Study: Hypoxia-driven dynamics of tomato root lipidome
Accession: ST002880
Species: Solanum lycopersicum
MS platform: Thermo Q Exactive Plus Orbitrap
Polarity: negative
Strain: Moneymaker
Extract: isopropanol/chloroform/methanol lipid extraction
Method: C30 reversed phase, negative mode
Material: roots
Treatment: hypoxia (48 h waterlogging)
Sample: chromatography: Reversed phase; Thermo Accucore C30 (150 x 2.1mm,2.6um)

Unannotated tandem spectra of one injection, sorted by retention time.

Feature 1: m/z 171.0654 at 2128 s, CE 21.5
112.9842 (999), 127.0752 (992), 69.8807 (710), 171.0655 (580), 76.9560 (482), 74.9602 (406), 102.9556 (150), 109.0644 (147), 68.9942 (101), 117.0073 (81)

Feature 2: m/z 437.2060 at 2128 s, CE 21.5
112.9842 (999), 68.9942 (83), 70.5194 (34)

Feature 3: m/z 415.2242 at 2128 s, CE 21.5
212.9104 (999), 112.9843 (370), 200.8503 (353), 242.9142 (345), 301.3041 (314), 272.2818 (294), 153.8419 (281)

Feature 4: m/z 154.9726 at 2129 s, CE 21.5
112.9843 (999), 60.9856 (288), 68.9943 (201), 58.9900 (122), 154.9725 (32), 101.0369 (25), 111.0440 (18), 111.0803 (17), 83.0124 (12), 110.9421 (11)

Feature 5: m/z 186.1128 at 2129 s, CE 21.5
186.1127 (999), 125.0959 (593), 158.8923 (278), 142.8970 (170), 112.9841 (40), 143.0702 (33), 52.9757 (22)

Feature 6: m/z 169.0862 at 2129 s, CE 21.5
125.0959 (999), 169.0862 (406), 70.9937 (212), 125.0593 (105), 71.0489 (80), 97.0646 (76), 83.0488 (39), 114.0103 (36), 85.1207 (35), 53.0145 (34)

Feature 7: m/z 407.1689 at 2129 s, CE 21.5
112.9842 (999), 70.9751 (146), 68.9942 (93), 312.2927 (27), 153.0969 (27), 268.1504 (27), 54.0719 (24)

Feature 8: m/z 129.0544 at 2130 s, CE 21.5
85.0280 (999), 61.9867 (292), 129.0541 (275), 67.9627 (184)

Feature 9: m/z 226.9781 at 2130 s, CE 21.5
112.9842 (999), 68.9942 (79)

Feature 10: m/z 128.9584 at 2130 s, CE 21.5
85.0281 (999), 70.9052 (895), 70.9086 (267), 74.0233 (148), 88.8886 (141)

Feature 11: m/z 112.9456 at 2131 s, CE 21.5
68.9943 (999), 59.0487 (21)

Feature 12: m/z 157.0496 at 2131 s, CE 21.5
113.9249 (999), 113.0594 (431), 98.9376 (366), 89.0229 (353), 157.0497 (194), 51.0538 (50), 143.0198 (48), 74.8730 (42)

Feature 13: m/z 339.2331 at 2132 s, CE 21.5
339.2330 (999), 163.1115 (37)

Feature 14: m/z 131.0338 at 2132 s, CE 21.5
87.0437 (999), 131.0337 (525), 85.0643 (252), 113.9245 (218), 59.0123 (158), 59.9605 (124)

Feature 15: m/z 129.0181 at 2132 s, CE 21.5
85.0281 (999), 129.0183 (375), 106.9098 (164)

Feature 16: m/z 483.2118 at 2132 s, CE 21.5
158.9744 (999), 112.9841 (810), 115.9192 (369), 100.9322 (196), 302.0847 (155), 467.3969 (154), 267.1121 (146), 63.0591 (141), 438.3138 (139), 322.8090 (135)

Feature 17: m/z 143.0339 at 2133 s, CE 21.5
99.0435 (999), 113.9246 (856)

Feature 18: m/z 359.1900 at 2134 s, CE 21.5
112.9841 (999), 233.1655 (940), 295.1812 (770), 79.8837 (234)

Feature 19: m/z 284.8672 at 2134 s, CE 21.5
252.8772 (999), 158.8894 (108), 112.9843 (106), 71.0088 (73), 252.9034 (52), 71.0132 (37), 75.0077 (20)

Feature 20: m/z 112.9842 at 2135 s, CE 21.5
68.9943 (999), 112.9843 (92), 59.0487 (21), 71.0274 (10)

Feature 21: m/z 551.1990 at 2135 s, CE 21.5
112.9842 (999), 68.9943 (111), 70.8878 (12)

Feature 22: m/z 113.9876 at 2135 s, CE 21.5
68.9943 (999), 69.9976 (880), 113.9876 (176), 59.0487 (55), 57.0330 (37), 95.0374 (11)

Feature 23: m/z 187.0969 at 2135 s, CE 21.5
187.0969 (999), 125.0958 (515), 159.8929 (297), 158.8919 (207), 143.8979 (156), 142.8970 (147), 99.9244 (49), 115.9190 (45), 126.0992 (37), 129.9355 (32)

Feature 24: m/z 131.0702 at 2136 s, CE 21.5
87.0436 (999), 131.0700 (790), 85.0644 (284), 113.9246 (242), 54.9646 (129), 89.0781 (116), 99.9240 (116)

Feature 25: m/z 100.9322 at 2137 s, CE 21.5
100.9321 (999), 57.0331 (40), 77.9936 (24)

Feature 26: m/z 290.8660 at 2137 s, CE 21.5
258.8759 (999), 164.8880 (89), 290.8658 (38), 258.8479 (25), 258.9048 (24), 112.9843 (20), 258.8353 (18), 258.0338 (14), 278.0349 (13)

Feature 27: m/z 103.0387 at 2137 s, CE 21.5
57.0331 (999), 59.0488 (261), 103.0388 (239), 53.0496 (46)

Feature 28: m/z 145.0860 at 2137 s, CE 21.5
115.9194 (999), 83.0487 (433), 100.9322 (413), 101.0595 (402), 145.0860 (390), 99.0803 (195), 116.9195 (89), 99.9241 (82), 101.9323 (52), 100.9378 (52)

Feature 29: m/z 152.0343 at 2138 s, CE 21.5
152.0343 (999), 108.0441 (58), 78.9573 (27)

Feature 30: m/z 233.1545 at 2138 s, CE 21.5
233.1526 (999), 200.9394 (258), 201.9403 (253), 138.9988 (211), 159.8926 (73), 112.9842 (65), 188.9421 (64), 70.9049 (51), 157.8844 (50), 158.8925 (47)
